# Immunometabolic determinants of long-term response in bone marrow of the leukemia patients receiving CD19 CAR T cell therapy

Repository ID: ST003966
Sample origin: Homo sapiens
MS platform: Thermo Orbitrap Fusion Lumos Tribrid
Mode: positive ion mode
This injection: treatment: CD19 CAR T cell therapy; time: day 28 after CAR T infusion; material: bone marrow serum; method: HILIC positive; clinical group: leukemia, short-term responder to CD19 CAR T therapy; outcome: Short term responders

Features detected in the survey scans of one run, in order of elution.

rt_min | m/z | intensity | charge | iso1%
8.32 | 380.9781 | 5.1e5 | 1 | 11
8.32 | 259.0054 | 4.9e5 | - | -
8.32 | 76.0393 | 3.5e5 | - | -
8.32 | 324.9514 | 2.3e5 | - | -
8.32 | 259.0926 | 2.2e5 | - | -
8.32 | 266.1729 | 2.2e5 | - | -
8.33 | 417.1982 | 3.6e5 | - | -
8.33 | 87.0440 | 2.6e5 | - | -
8.33 | 372.1863 | 2.6e5 | - | -
8.33 | 270.9334 | 2.0e5 | - | -
8.33 | 377.1418 | 2.0e5 | - | -
8.33 | 202.0063 | 1.9e5 | - | -
8.34 | 283.0836 | 1.5e6 | 1 | 8
8.34 | 220.1061 | 3.1e5 | - | -
8.34 | 198.1350 | 1.8e5 | - | -
8.34 | 284.0095 | 1.8e5 | - | -
8.35 | 261.1017 | 1.0e6 | - | -
8.35 | 244.0751 | 9.3e5 | 1 | 10
8.36 | 314.0848 | 1.3e6 | 1 | 10
8.36 | 274.0922 | 1.2e6 | 1 | 11
8.36 | 336.0667 | 5.9e5 | 1 | 14
8.36 | 176.1281 | 1.9e5 | - | -
8.37 | 261.1447 | 9.7e5 | - | -
8.37 | 283.1265 | 2.7e5 | - | -
8.37 | 305.1086 | 2.2e5 | - | -
8.38 | 80.1310 | 1.0e6 | - | -
8.38 | 414.3004 | 6.8e5 | 1 | 24
8.38 | 124.0869 | 6.2e5 | - | -
8.38 | 648.3356 | 2.0e5 | 1 | 30
8.38 | 202.1802 | 1.9e5 | - | -
8.38 | 432.3109 | 1.7e5 | - | -
8.39 | 125.1073 | 1.0e6 | - | -
8.39 | 532.2516 | 4.5e5 | 1 | 38
8.39 | 139.1230 | 3.1e5 | - | -
8.39 | 328.1603 | 2.3e5 | - | -
8.39 | 158.1540 | 2.1e5 | - | -
8.40 | 74.0964 | 1.2e6 | - | -
8.40 | 248.0507 | 2.9e5 | - | -
8.40 | 333.1157 | 2.2e5 | - | -
8.40 | 252.0197 | 2.2e5 | - | -
8.40 | 241.0234 | 1.7e5 | - | -
8.41 | 124.0869 | 6.3e5 | - | -
8.41 | 268.9985 | 5.5e5 | - | -
8.41 | 181.0285 | 5.4e5 | - | -
8.41 | 128.9535 | 3.5e5 | - | -
8.42 | 140.0019 | 8.5e5 | - | -
8.42 | 247.1667 | 6.0e5 | - | -
8.42 | 278.0806 | 3.2e5 | - | -
8.43 | 191.1027 | 1.3e6 | 1 | 8
8.43 | 106.0862 | 7.5e5 | - | -
8.43 | 213.0847 | 6.6e5 | - | -
8.43 | 235.0668 | 5.7e5 | - | -
8.43 | 270.0020 | 3.0e5 | - | -
8.43 | 187.0367 | 2.1e5 | - | -
8.44 | 240.0729 | 8.3e5 | - | -
8.44 | 262.0549 | 6.1e5 | - | -
8.44 | 180.9785 | 2.9e5 | - | -
8.44 | 262.9817 | 2.7e5 | - | -
8.46 | 219.0854 | 1.0e6 | - | -
8.46 | 110.0713 | 8.9e5 | - | -
8.46 | 166.0532 | 7.3e5 | - | -
8.46 | 362.0950 | 3.5e5 | - | -
8.47 | 189.1235 | 8.7e5 | - | -
8.47 | 264.1190 | 6.5e5 | - | -
8.47 | 180.0769 | 6.5e5 | - | -
8.47 | 95.0604 | 4.8e5 | - | -
8.47 | 453.1617 | 4.4e5 | - | -
8.47 | 179.0928 | 2.7e5 | - | -
8.47 | 152.0819 | 2.4e5 | - | -
8.47 | 188.0352 | 2.2e5 | - | -
8.47 | 248.0661 | 2.1e5 | - | -
8.47 | 70.0225 | 1.7e5 | - | -
8.48 | 515.2126 | 2.0e6 | - | -
8.48 | 184.0734 | 1.6e6 | - | -
8.48 | 102.0549 | 7.1e5 | - | -
8.48 | 426.1611 | 4.4e5 | - | -
8.48 | 226.0840 | 4.3e5 | - | -
8.48 | 336.0874 | 4.2e5 | - | -
8.48 | 98.9842 | 2.6e5 | - | -
8.49 | 124.9998 | 5.5e5 | - | -
8.49 | 178.2881 | 4.0e5 | - | -
8.49 | 85.0284 | 2.9e5 | - | -
8.49 | 79.0416 | 2.8e5 | - | -
8.50 | 102.0549 | 1.1e6 | - | -
8.50 | 573.3140 | 9.7e5 | 1 | 28
8.50 | 80.0495 | 7.9e5 | - | -
8.50 | 293.1458 | 6.5e5 | - | -
8.50 | 129.0660 | 5.7e5 | - | -
8.50 | 349.0654 | 2.1e5 | - | -
8.51 | 152.0318 | 1.9e6 | 1 | 8
8.51 | 315.1276 | 1.5e6 | 1 | 11
8.51 | 170.0553 | 1.8e5 | - | -
8.51 | 107.0604 | 1.7e5 | - | -
8.52 | 337.1095 | 1.4e6 | - | -
8.52 | 126.1365 | 1.3e6 | - | -
8.52 | 331.0926 | 5.5e5 | - | -
8.52 | 185.0323 | 4.6e5 | - | -
8.52 | 353.0746 | 3.0e5 | - | -
8.52 | 371.0471 | 2.7e5 | - | -
8.52 | 198.1350 | 2.3e5 | - | -
8.52 | 477.1613 | 2.0e5 | - | -
8.52 | 505.1608 | 1.8e5 | - | -
8.53 | 527.1420 | 7.6e5 | 1 | 18
8.53 | 295.1289 | 4.1e5 | 1 | 18
8.53 | 247.1289 | 3.3e5 | - | -
8.53 | 317.1110 | 1.9e5 | - | -
8.54 | 74.0964 | 9.7e5 | - | -
8.54 | 83.0604 | 9.3e5 | - | -
8.54 | 80.1310 | 8.8e5 | - | -
8.54 | 212.1006 | 8.6e5 | 1 | 10
8.54 | 190.1187 | 6.8e5 | - | -
8.54 | 302.1600 | 5.8e5 | - | -
8.55 | 175.0827 | 2.1e6 | - | -
8.55 | 511.1742 | 1.1e6 | 1 | 21
8.55 | 533.1563 | 9.2e5 | 1 | 20
8.55 | 197.0646 | 3.7e5 | - | -
8.56 | 106.0862 | 8.6e5 | - | -
8.56 | 122.0811 | 4.5e5 | - | -
8.56 | 88.0393 | 4.3e5 | - | -
8.56 | 363.0899 | 2.1e5 | - | -
8.56 | 448.1663 | 1.7e5 | - | -
8.56 | 157.1700 | 1.7e5 | - | -
8.56 | 220.1081 | 1.7e5 | - | -
8.57 | 74.0964 | 1.2e6 | - | -
8.57 | 83.0604 | 1.1e6 | - | -
8.57 | 104.9923 | 1.1e6 | - | -
8.57 | 150.0137 | 8.7e5 | - | -
8.57 | 408.2242 | 7.0e5 | 1 | 22
8.57 | 318.0649 | 3.0e5 | - | -
8.57 | 265.1772 | 2.9e5 | - | -
8.57 | 492.1296 | 2.9e5 | - | -
8.58 | 118.1226 | 4.0e5 | - | -
8.59 | 206.0482 | 1.7e5 | - | -
8.59 | 186.9744 | 1.7e5 | - | -
8.60 | 302.1600 | 1.3e6 | 1 | 17
8.60 | 423.0642 | 2.1e5 | - | -
8.61 | 203.0526 | 4.4e5 | - | -
8.61 | 345.0758 | 3.0e5 | - | -
8.62 | 155.0427 | 1.8e6 | - | -
8.62 | 87.0553 | 1.3e6 | - | -
8.62 | 177.0247 | 1.2e6 | - | -
8.62 | 106.0862 | 1.0e6 | - | -
8.62 | 116.0342 | 5.8e5 | - | -
8.62 | 331.0602 | 4.4e5 | - | -
8.62 | 497.1588 | 3.6e5 | - | -
8.62 | 381.0793 | 3.3e5 | 1 | 17
8.62 | 334.1862 | 2.9e5 | - | -
8.62 | 279.1010 | 2.3e5 | - | -
8.63 | 519.1407 | 8.8e5 | 1 | 18
8.63 | 475.1768 | 2.4e5 | - | -
8.64 | 360.1502 | 1.6e6 | 1 | 12
8.64 | 126.1365 | 1.4e6 | - | -
8.64 | 707.2212 | 1.1e6 | 1 | 27
8.64 | 332.0953 | 6.8e5 | 1 | 14
8.64 | 342.1394 | 4.6e5 | - | -
8.64 | 364.1215 | 3.7e5 | - | -
8.64 | 310.1136 | 3.7e5 | 1 | 12
8.64 | 274.0922 | 3.1e5 | - | -
8.64 | 178.2896 | 2.4e5 | - | -
8.64 | 325.1131 | 2.3e5 | - | -
8.64 | 74.0236 | 2.1e5 | - | -
8.64 | 292.1029 | 1.7e5 | - | -
8.65 | 80.1310 | 9.6e5 | - | -
8.65 | 196.1180 | 3.8e5 | - | -
8.66 | 170.0118 | 2.3e5 | - | -
8.66 | 177.0870 | 2.0e5 | - | -
8.67 | 238.0452 | 2.1e6 | - | -
8.67 | 260.0272 | 8.9e5 | - | -
8.67 | 115.0866 | 6.0e5 | - | -
8.67 | 300.1079 | 3.4e5 | - | -
8.67 | 195.0030 | 3.3e5 | - | -
8.67 | 540.2008 | 2.2e5 | - | -
8.68 | 113.0709 | 1.5e6 | 1 | 6
8.68 | 214.0589 | 9.4e5 | - | -
8.68 | 373.1806 | 8.8e5 | - | -
8.68 | 116.0706 | 6.8e5 | - | -
8.68 | 70.0651 | 3.5e5 | - | -
8.68 | 199.0821 | 2.8e5 | - | -
8.68 | 530.3293 | 2.8e5 | - | -
8.68 | 177.1000 | 2.7e5 | - | -
8.68 | 351.1986 | 2.4e5 | - | -
8.68 | 114.0549 | 2.3e5 | - | -
8.68 | 358.0212 | 1.7e5 | - | -
8.68 | 352.1204 | 1.7e5 | - | -
8.69 | 229.1296 | 1.2e6 | 1 | 10
8.69 | 153.0635 | 7.1e5 | - | -
8.69 | 395.1625 | 5.8e5 | - | -
8.69 | 417.1447 | 5.2e5 | - | -
8.69 | 374.1022 | 3.9e5 | 1 | 10
8.69 | 251.1116 | 3.8e5 | - | -
8.69 | 150.0638 | 2.5e5 | - | -
8.70 | 258.1449 | 1.9e5 | - | -
8.71 | 264.1192 | 7.5e5 | - | -
8.71 | 310.1763 | 3.2e5 | - | -
8.73 | 104.9923 | 1.6e6 | - | -
8.73 | 269.1109 | 3.8e5 | - | -
8.73 | 689.3612 | 3.1e5 | 1 | 35
8.73 | 161.0921 | 1.7e5 | - | -
8.74 | 247.1289 | 1.5e6 | 1 | 10
8.74 | 291.0929 | 2.3e5 | - | -
8.75 | 74.0964 | 1.3e6 | 1 | 4
8.75 | 207.0976 | 4.6e5 | - | -
8.75 | 118.1226 | 4.0e5 | - | -
8.75 | 311.1240 | 3.9e5 | - | -
8.75 | 262.1286 | 2.4e5 | - | -
8.76 | 148.0968 | 4.8e5 | - | -
8.76 | 313.2352 | 3.7e5 | - | -
8.76 | 280.9543 | 2.8e5 | - | -
8.77 | 276.1442 | 2.1e6 | 1 | 9
8.77 | 262.9817 | 3.2e5 | - | -
8.77 | 300.9603 | 3.1e5 | - | -
8.77 | 384.1151 | 2.9e5 | - | -
8.77 | 268.9985 | 2.9e5 | - | -
8.77 | 274.0228 | 2.4e5 | - | -
8.77 | 278.9781 | 2.1e5 | - | -
8.77 | 322.9421 | 1.9e5 | - | -
8.77 | 128.9535 | 1.7e5 | - | -
8.78 | 173.0785 | 5.5e5 | - | -
8.78 | 180.9785 | 3.2e5 | - | -
8.79 | 186.9954 | 6.9e5 | - | -
8.80 | 74.0964 | 1.1e6 | - | -
8.80 | 216.9849 | 5.7e5 | - | -
8.80 | 241.0234 | 2.5e5 | - | -
8.80 | 266.1729 | 2.3e5 | - | -
8.80 | 420.1114 | 2.1e5 | - | -
8.80 | 202.9942 | 2.0e5 | - | -
8.80 | 288.1444 | 1.9e5 | - | -
8.81 | 106.0862 | 1.1e6 | 1 | 6
8.81 | 118.0862 | 9.6e5 | - | -
8.81 | 84.0444 | 8.0e5 | - | -
8.81 | 279.6863 | 2.2e5 | 2 | 52
8.81 | 120.0808 | 2.0e5 | - | -
8.81 | 156.1131 | 1.9e5 | - | -
8.81 | 250.1779 | 1.8e5 | - | -
8.82 | 147.0029 | 1.3e6 | 1 | 5
8.82 | 80.1310 | 1.0e6 | - | -
8.82 | 271.0166 | 6.0e5 | - | -
8.82 | 402.9602 | 5.2e5 | 1 | 15
8.82 | 122.0812 | 5.2e5 | - | -
8.82 | 248.1243 | 3.5e5 | - | -
8.82 | 252.0197 | 3.4e5 | - | -
8.82 | 190.9928 | 3.4e5 | - | -
8.82 | 198.1238 | 3.1e5 | - | -
8.82 | 220.1081 | 2.9e5 | - | -
8.82 | 168.9848 | 2.9e5 | - | -
8.82 | 380.9782 | 2.8e5 | - | -
8.82 | 358.9963 | 2.8e5 | - | -
8.82 | 228.0198 | 2.6e5 | - | -
8.82 | 88.0757 | 2.5e5 | - | -
8.82 | 233.1134 | 2.5e5 | - | -
8.82 | 149.0960 | 2.4e5 | - | -
8.82 | 286.1400 | 2.1e5 | - | -
8.82 | 210.9931 | 2.0e5 | - | -
8.82 | 201.0370 | 1.9e5 | - | -
8.82 | 132.0768 | 1.8e5 | - | -
8.82 | 270.1061 | 1.7e5 | - | -
8.82 | 381.2133 | 1.7e5 | - | -
8.83 | 126.1365 | 1.4e6 | - | -
8.83 | 103.0130 | 3.5e5 | - | -
8.83 | 292.9988 | 3.2e5 | - | -
8.83 | 104.0706 | 2.2e5 | - | -
8.84 | 294.1010 | 3.5e5 | - | -
8.84 | 159.1492 | 2.1e5 | - | -
8.84 | 288.1920 | 1.8e5 | - | -
8.85 | 378.2081 | 1.1e6 | 2 | 42
8.85 | 296.2422 | 8.0e5 | 1 | 14
8.85 | 338.1348 | 2.5e5 | - | -
8.85 | 175.0534 | 2.2e5 | - | -
8.85 | 311.0219 | 1.8e5 | - | -
8.86 | 140.0019 | 1.4e6 | - | -
8.86 | 227.1141 | 6.2e5 | 1 | 11
8.86 | 285.1559 | 2.3e5 | - | -
8.87 | 181.0285 | 8.6e5 | - | -
8.87 | 157.9746 | 7.8e5 | - | -
8.87 | 139.9879 | 6.4e5 | - | -
8.87 | 124.0869 | 5.7e5 | - | -
8.87 | 755.4080 | 3.6e5 | 1 | 44
8.87 | 130.1590 | 2.4e5 | - | -
8.87 | 163.0713 | 2.3e5 | - | -
8.87 | 283.0418 | 2.1e5 | - | -
8.88 | 239.0140 | 4.7e5 | 1 | 13
8.88 | 232.1293 | 2.5e5 | - | -
8.88 | 141.9834 | 2.3e5 | - | -
8.89 | 159.9700 | 3.1e5 | - | -
8.90 | 248.1130 | 1.4e6 | 1 | 11
8.90 | 308.0832 | 8.2e5 | - | -
8.90 | 290.1350 | 3.2e5 | - | -
8.90 | 306.1550 | 2.6e5 | - | -
8.90 | 312.1164 | 2.1e5 | - | -
8.91 | 222.0796 | 6.0e5 | - | -
8.91 | 282.2265 | 4.4e5 | - | -
8.91 | 234.1087 | 4.2e5 | - | -
8.91 | 111.0552 | 3.7e5 | - | -
8.91 | 255.0646 | 2.8e5 | - | -
8.91 | 256.0905 | 2.7e5 | - | -
8.91 | 180.0867 | 2.6e5 | - | -
8.91 | 175.9853 | 2.0e5 | - | -
8.91 | 500.7645 | 1.8e5 | 2 | 59
8.91 | 165.0509 | 1.7e5 | - | -
8.92 | 200.9967 | 1.2e6 | - | -
8.92 | 139.9879 | 5.6e5 | - | -
8.92 | 252.9932 | 5.3e5 | - | -
8.92 | 274.9752 | 2.8e5 | - | -
8.92 | 158.0125 | 2.4e5 | - | -
8.92 | 181.0084 | 2.1e5 | - | -
8.93 | 200.0406 | 5.4e5 | - | -
8.93 | 178.0587 | 1.2e6 | - | -
8.93 | 125.1073 | 8.3e5 | - | -
8.93 | 261.1447 | 4.2e5 | - | -
8.93 | 131.0526 | 4.0e5 | - | -
8.93 | 274.1875 | 3.5e5 | - | -
8.93 | 125.0709 | 2.8e5 | - | -
8.93 | 259.1401 | 2.4e5 | - | -
8.94 | 83.0603 | 1.5e6 | - | -
8.94 | 124.0869 | 9.8e5 | - | -
8.94 | 351.0333 | 7.3e5 | - | -
8.94 | 333.0606 | 6.6e5 | - | -
8.94 | 95.0603 | 5.4e5 | - | -
8.94 | 187.0713 | 5.1e5 | - | -
8.94 | 157.0737 | 5.0e5 | - | -
8.94 | 214.0062 | 4.6e5 | - | -
8.94 | 93.0447 | 4.4e5 | - | -
8.94 | 381.0317 | 4.2e5 | - | -
8.94 | 247.1290 | 2.8e5 | - | -
8.94 | 227.0340 | 2.2e5 | - | -
8.94 | 152.0473 | 1.9e5 | - | -
8.95 | 462.2346 | 6.7e5 | - | -
8.95 | 359.0496 | 5.6e5 | - | -
8.95 | 152.0317 | 4.6e5 | - | -
8.95 | 108.0555 | 4.4e5 | - | -
8.95 | 80.0494 | 3.9e5 | - | -
8.95 | 149.0573 | 3.5e5 | - | -
8.95 | 85.0283 | 3.3e5 | - | -
8.95 | 131.0338 | 3.0e5 | - | -
8.95 | 204.1474 | 2.6e5 | - | -
8.95 | 172.1080 | 2.2e5 | - | -
8.95 | 164.9299 | 2.1e5 | - | -
8.95 | 361.0455 | 2.1e5 | - | -
8.95 | 157.0607 | 1.9e5 | - | -
8.95 | 264.0011 | 1.9e5 | - | -
8.95 | 82.0525 | 1.8e5 | - | -
8.95 | 79.0416 | 1.8e5 | - | -
8.96 | 290.0014 | 5.4e5 | - | -
8.96 | 241.0489 | 3.3e5 | - | -
8.96 | 242.0776 | 1.9e5 | - | -
8.97 | 118.0862 | 9.0e5 | - | -
8.97 | 279.0934 | 3.8e5 | - | -
8.97 | 193.0819 | 3.2e5 | - | -
8.98 | 162.0760 | 2.0e6 | - | -
8.98 | 144.0655 | 4.7e5 | - | -
8.98 | 256.0927 | 2.6e5 | - | -
8.98 | 225.1325 | 1.7e5 | - | -
8.99 | 302.9463 | 1.8e6 | 1 | 5
8.99 | 142.9481 | 1.0e6 | - | -
8.99 | 98.9841 | 5.5e5 | - | -
8.99 | 438.8424 | 4.8e5 | - | -
8.99 | 416.8606 | 4.6e5 | - | -
8.99 | 358.8761 | 3.7e5 | - | -
8.99 | 311.9689 | 3.4e5 | - | -
8.99 | 275.9346 | 2.3e5 | - | -
8.99 | 112.0586 | 2.2e5 | - | -
8.99 | 430.8617 | 2.2e5 | - | -
8.99 | 238.0922 | 2.2e5 | - | -
8.99 | 120.9661 | 1.9e5 | - | -
8.99 | 460.8243 | 1.9e5 | - | -
9.00 | 280.9642 | 1.8e6 | 1 | 5
9.00 | 309.9735 | 1.0e6 | - | -
9.00 | 125.1073 | 8.6e5 | - | -
9.00 | 158.1287 | 5.5e5 | - | -
9.00 | 324.9281 | 5.1e5 | - | -
9.00 | 262.9070 | 4.5e5 | - | -
9.00 | 194.1175 | 3.7e5 | - | -
9.00 | 536.2824 | 3.6e5 | 2 | 46
9.00 | 336.8941 | 3.1e5 | - | -
9.00 | 258.1090 | 2.9e5 | - | -
9.00 | 275.1350 | 2.5e5 | - | -
9.00 | 240.9250 | 2.3e5 | - | -
9.00 | 218.9843 | 2.0e5 | - | -
9.00 | 253.1046 | 1.9e5 | - | -
9.00 | 380.8581 | 1.9e5 | - | -
9.00 | 293.9998 | 1.7e5 | - | -
9.01 | 81.0447 | 5.1e5 | - | -
9.01 | 129.1022 | 3.0e5 | - | -
9.01 | 331.9553 | 2.9e5 | - | -
9.01 | 236.9570 | 2.2e5 | - | -
9.02 | 198.0485 | 3.7e5 | - | -
9.02 | 252.1079 | 2.9e5 | - | -
9.03 | 219.0976 | 2.1e6 | - | -
9.03 | 108.0556 | 8.9e5 | - | -
9.03 | 216.1455 | 1.7e5 | - | -
9.04 | 134.0446 | 7.1e5 | - | -
9.04 | 465.9680 | 6.4e5 | 1 | 14
9.04 | 260.1969 | 3.6e5 | - | -
9.04 | 160.0604 | 3.4e5 | - | -
9.04 | 284.0532 | 2.0e5 | - | -
9.04 | 132.0655 | 1.9e5 | - | -
9.05 | 452.9881 | 5.9e5 | - | -
9.05 | 378.9903 | 3.8e5 | - | -
9.05 | 454.9852 | 3.1e5 | - | -
9.05 | 380.9890 | 2.8e5 | - | -
